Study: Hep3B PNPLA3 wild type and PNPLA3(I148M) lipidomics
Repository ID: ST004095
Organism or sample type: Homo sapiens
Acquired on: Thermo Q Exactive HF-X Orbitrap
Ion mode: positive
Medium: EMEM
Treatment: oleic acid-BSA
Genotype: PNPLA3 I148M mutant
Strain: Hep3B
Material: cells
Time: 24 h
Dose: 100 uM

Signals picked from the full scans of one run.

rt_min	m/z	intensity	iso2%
19.80	896.7691	3.7e8	-
19.80	1701.4884	1.7e7	65
19.80	601.5181	1.1e7	-
19.81	872.7692	6.1e8	19
19.81	870.7536	5.2e7	-
19.83	1024.8316	5.0e7	27
19.83	573.4868	1.1e7	-
19.84	577.5181	1.1e7	-
19.85	998.8160	4.5e7	-
19.87	910.7848	7.3e7	24
19.87	877.7245	1.4e7	-
19.89	884.7692	5.8e7	24
19.89	936.8005	2.7e7	28
19.89	914.7771	9.3e6	23
19.90	858.7541	1.3e7	-
19.90	903.7401	1.0e7	-
19.92	972.8004	6.7e7	-
19.93	953.7560	2.0e7	29
19.93	702.6215	2.0e7	-
19.94	948.8008	1.6e9	24
19.94	1879.5690	2.1e7	90
19.94	603.5340	2.1e7	-
19.94	1830.5544	1.4e7	-
19.94	649.5180	1.1e7	-
19.96	1853.5535	1.9e7	83
19.97	948.8877	1.4e7	-
19.99	922.7853	9.9e8	-
19.99	808.7381	6.7e7	14
19.99	577.5186	1.3e7	10
19.99	927.7415	1.1e7	-
19.99	1827.5378	9.0e6	-
20.00	896.7695	3.4e8	-
20.00	860.7694	2.1e8	19
20.00	834.7538	1.9e8	19
20.00	782.7224	1.6e7	17
20.02	1000.8319	6.0e7	28
20.03	974.8162	8.2e7	-
20.03	1026.8472	1.4e7	39
20.03	1475.0674	1.4e7	45
20.05	886.7851	1.2e8	21
20.06	820.7381	1.9e7	-
20.08	955.7702	8.3e6	33
20.11	929.7559	2.3e7	25
20.11	980.8259	9.4e6	25
20.11	945.7298	7.9e6	25
20.12	924.8009	1.8e9	23
20.12	1831.5692	4.6e7	90
20.12	625.5185	1.6e7	19
20.14	1805.5533	2.9e7	91
20.14	1857.5854	1.8e7	83
20.15	898.7854	9.2e8	21
20.15	950.8162	5.5e8	26
20.15	912.7998	1.8e7	-
20.15	1779.5370	1.4e7	-
20.17	872.7697	1.2e8	-
20.17	976.8315	6.8e7	30
20.17	1781.5512	2.7e7	54
20.17	903.7403	1.2e7	-
20.17	1026.8483	1.1e7	-
20.18	1755.5364	2.3e7	-
20.18	1729.5232	1.6e7	-
20.20	829.7977	2.7e8	17
20.20	570.5468	1.9e7	-
20.21	848.7696	1.3e9	19
20.21	549.4872	7.8e7	-
20.21	1686.5525	2.9e7	74
20.21	1660.5343	2.3e7	73
20.21	828.7909	1.6e7	-
20.21	853.7251	1.1e7	-
20.23	1705.5219	1.5e8	74
20.23	1679.5062	9.2e7	63
20.24	874.7852	2.3e9	20
20.24	1731.5373	1.4e8	77
20.24	575.5028	1.2e8	-
20.24	603.5340	7.0e7	10
20.24	523.4716	1.4e7	-
20.24	875.6885	9.6e6	-
20.24	867.2652	9.2e6	-
20.24	882.4032	8.8e6	-
20.26	822.7537	3.2e8	19
20.26	1653.4903	2.9e7	82
20.28	1627.4735	8.7e6	85
20.29	796.7384	7.5e7	18
20.29	577.5185	4.5e7	10
20.30	900.8009	1.4e9	22
20.30	950.8163	1.4e8	-
20.30	601.5184	5.7e7	-
20.30	1757.5528	5.0e7	83
20.30	551.5030	9.6e6	-
20.32	1783.5688	2.7e7	71
20.33	879.7408	1.3e7	23
20.33	887.7899	8.5e6	-
20.33	1808.5728	8.0e6	-
20.35	924.8009	1.6e8	-
20.35	964.8321	2.6e7	29
20.37	938.8162	4.9e7	24
20.37	898.7852	3.4e7	-
20.37	1002.8480	2.4e7	25
20.38	1028.8625	1.1e7	26
20.39	926.8167	1.2e9	23
